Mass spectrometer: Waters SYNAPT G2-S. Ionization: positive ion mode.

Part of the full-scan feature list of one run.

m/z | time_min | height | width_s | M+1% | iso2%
611.182 | 10.94 | 9.3e2 | 20 | - | -
487.505 | 10.94 | 5.6e2 | 26 | - | -
375.223 | 10.95 | 1.5e3 | 5 | - | -
130.122 | 10.95 | 1.2e3 | 16 | - | -
283.128 | 10.95 | 8.8e2 | 81 | - | -
310.130 | 10.95 | 6.4e2 | 87 | - | -
254.102 | 10.97 | 1.4e3 | 86 | - | -
515.535 | 10.97 | 7.1e2 | 42 | - | -
726.834 | 10.97 | 6.6e2 | 5 | 87 | -
573.192 | 10.97 | 6.3e2 | 19 | - | -
764.646 | 10.97 | 5.3e2 | 11 | - | -
832.242 | 11.01 | 1.8e3 | 12 | - | -
240.231 | 11.01 | 6.0e2 | 14 | - | -
369.248 | 11.02 | 2.6e3 | 14 | - | -
401.118 | 11.05 | 1.2e3 | 28 | 28 | -
723.369 | 11.05 | 6.5e2 | 5 | - | -
605.276 | 11.07 | 1.7e3 | 14 | 63 | -
687.198 | 11.07 | 9.6e2 | 28 | - | -
275.105 | 11.07 | 7.0e2 | 31 | - | -
253.150 | 11.07 | 6.1e2 | 27 | - | -
142.035 | 11.07 | 5.6e2 | 16 | - | -
242.641 | 11.09 | 1.2e3 | 8 | 33 | -
185.128 | 11.09 | 6.9e2 | 13 | - | -
761.217 | 11.22 | 1.3e3 | 71 | - | -
659.232 | 11.22 | 5.3e2 | 4 | - | -
380.186 | 11.27 | 1.2e3 | 10 | 41 | -
752.279 | 11.27 | 6.7e2 | 7 | - | -
413.211 | 11.29 | 1.9e3 | 16 | 32 | -
300.154 | 11.29 | 5.6e2 | 13 | - | -
236.148 | 11.32 | 1.8e3 | 117 | - | -
834.237 | 11.32 | 1.4e3 | 43 | - | -
126.055 | 11.32 | 1.1e3 | 85 | - | -
459.473 | 11.32 | 7.7e2 | 10 | - | -
206.151 | 11.34 | 2.8e3 | 23 | 32 | -
312.982 | 11.34 | 5.4e2 | 7 | - | -
846.307 | 11.35 | 2.4e3 | 15 | 40 | -
298.187 | 11.35 | 7.2e2 | 14 | - | -
313.138 | 11.35 | 6.3e2 | 30 | - | -
846.302 | 11.37 | 1.9e3 | 14 | 50 | -
487.159 | 11.39 | 1.3e3 | 12 | - | -
